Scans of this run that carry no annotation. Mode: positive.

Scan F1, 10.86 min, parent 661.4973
192.9775 148
238.9250 195
298.2612 133
337.2372 581
338.2473 140
521.4928 137
581.7995 152
583.9261 148
658.4915 148
661.5027 999

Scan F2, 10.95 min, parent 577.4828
95.0837 83
109.0944 89
123.1208 76
126.0682 66
269.9299 96
295.0933 75
507.0109 67
575.3310 69
575.3761 82
577.4832 999

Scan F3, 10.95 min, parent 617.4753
184.0719 76
188.1095 61
231.1767 76
250.1903 51
383.3550 54
447.3160 54
575.3560 54
614.4539 66
615.4623 140
617.4766 999

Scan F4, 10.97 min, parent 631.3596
121.1064 61
176.9913 98
247.0389 130
265.0420 75
266.0446 72
367.3172 132
487.2847 345
488.2587 56
629.3126 53
631.3571 999

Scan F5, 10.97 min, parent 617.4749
101.0599 63
135.0826 58
151.1040 59
369.7444 65
515.2411 65
559.1519 52
613.7490 58
614.4486 58
615.4651 144
617.4770 999

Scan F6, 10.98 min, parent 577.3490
127.0321 58
238.8572 39
326.1308 42
382.0491 33
407.4553 37
461.1374 33
574.3551 37
574.3998 83
575.3371 57
577.3514 999

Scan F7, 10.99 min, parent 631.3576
133.0896 81
145.0829 188
265.0446 239
367.3135 134
368.3377 88
487.2682 176
488.2773 107
628.3562 93
629.3917 88
631.3601 999

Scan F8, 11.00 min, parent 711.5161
199.1531 35
274.9330 33
306.2823 42
322.2421 36
338.2402 71
568.3269 34
583.4227 31
654.3292 35
709.5018 128
711.5183 999

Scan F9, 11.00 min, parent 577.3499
87.0421 61
100.0075 77
255.2205 71
267.0566 63
277.2103 65
281.3066 63
449.4174 65
556.4565 119
574.4537 101
577.3510 999

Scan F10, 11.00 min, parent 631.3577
119.0857 70
146.0899 66
247.0385 71
265.0440 215
367.3149 152
469.2711 138
487.2792 211
589.1957 68
629.4467 97
631.3589 999

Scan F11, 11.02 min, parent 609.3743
145.0837 999
146.0897 187
362.2205 58
367.2580 62
367.3183 734
368.3216 289
437.3556 81
505.2723 70
573.3582 253
607.3972 68

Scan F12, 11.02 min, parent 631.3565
172.0925 83
194.9991 59
218.1451 59
265.0435 274
339.0840 81
364.1571 70
403.2225 79
487.2805 225
629.4224 75
631.3541 999

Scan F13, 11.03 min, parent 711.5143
239.2320 26
279.2214 28
355.2680 27
374.2747 28
437.8110 28
601.8788 34
708.5228 32
709.1557 35
709.4954 146
711.5176 999

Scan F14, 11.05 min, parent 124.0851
84.9571 27
96.0444 40
115.9633 88
124.0851 999

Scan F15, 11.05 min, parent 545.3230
104.0682 19
137.0582 27
212.9544 25
267.9457 21
350.2400 20
365.1896 21
402.7547 22
410.7203 25
543.3834 102
545.3255 999

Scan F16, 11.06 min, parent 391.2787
119.0019 168
138.0996 135
139.8847 149
220.1171 154
243.9478 168
274.8525 149
279.7931 117
343.2395 131
355.2167 159
391.2770 999

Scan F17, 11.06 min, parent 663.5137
328.7881 56
337.2723 59
499.3221 60
522.4870 242
523.4894 82
524.4996 238
525.5133 99
661.4693 249
661.5050 409
663.5193 999

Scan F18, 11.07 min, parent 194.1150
107.0469 103
109.0746 103
114.9903 107
124.1114 120
131.9424 54
135.0428 103
166.0925 103
194.1131 999

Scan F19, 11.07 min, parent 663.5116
123.1139 114
155.0097 141
337.2322 248
522.6741 114
523.4913 205
524.5049 271
525.5078 130
647.3058 139
661.4995 500
663.5148 999

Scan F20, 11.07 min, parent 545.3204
127.0741 96
142.0207 90
184.0720 96
229.1173 93
233.0386 99
243.2081 102
419.2115 99
543.2960 129
543.3809 401
545.3200 999

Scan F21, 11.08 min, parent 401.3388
111.0791 97
117.0706 89
211.1427 80
238.9901 84
258.9857 77
296.0206 84
399.1662 94
399.2482 97
399.2969 82
401.3422 999

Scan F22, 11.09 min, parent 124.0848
97.0756 26
115.9629 46
116.9700 14
124.0848 999

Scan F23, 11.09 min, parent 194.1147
105.0684 72
135.0429 179
142.9909 78
171.9745 89
172.9383 83
172.9732 60
173.0990 131
175.0616 72
188.9428 45
194.1145 999

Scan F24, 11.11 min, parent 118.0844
76.9355 54
104.9365 62
118.0842 999

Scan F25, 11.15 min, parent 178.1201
119.0461 77
135.9270 137
137.9177 66
153.9356 46
178.1202 999

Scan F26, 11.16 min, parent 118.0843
78.0148 55
93.9450 41
118.0848 999

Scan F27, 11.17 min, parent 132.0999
86.0959 840
88.0027 85
101.0095 95
107.9363 186
111.0165 81
115.9609 71
121.9657 75
126.9592 58
132.1004 999

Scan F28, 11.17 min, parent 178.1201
90.8592 94
101.0923 75
119.0013 72
119.0372 50
119.0454 81
119.1026 53
126.0676 85
135.9245 122
155.9696 94
178.1205 999

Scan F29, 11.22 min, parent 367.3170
109.1010 79
161.1300 112
174.9709 93
183.1816 73
184.8752 139
243.2072 69
288.8688 79
365.1385 172
365.1701 86
367.3184 999

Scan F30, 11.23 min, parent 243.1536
121.9529 628
143.9646 790
148.1232 790
157.9676 674
161.9969 743
184.9977 581
191.9963 581
211.1335 674
228.1421 999
229.2854 604

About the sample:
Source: Mus musculus
Mass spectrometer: maXis
Preparation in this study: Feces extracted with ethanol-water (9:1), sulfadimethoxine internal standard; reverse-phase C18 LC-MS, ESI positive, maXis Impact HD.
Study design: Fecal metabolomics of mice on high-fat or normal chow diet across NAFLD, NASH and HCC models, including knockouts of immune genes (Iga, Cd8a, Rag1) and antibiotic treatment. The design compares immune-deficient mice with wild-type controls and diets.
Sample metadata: material: feces; method: reverse phase C18, ESI positive, maXis Impact HD; time: 11 months; antibiotics: none; health: NASH,lean, adenomas; treatment: normal chow diet; genotype: wild type; extract: ethanol-water (9:1); strain: C57Bl/6
Study: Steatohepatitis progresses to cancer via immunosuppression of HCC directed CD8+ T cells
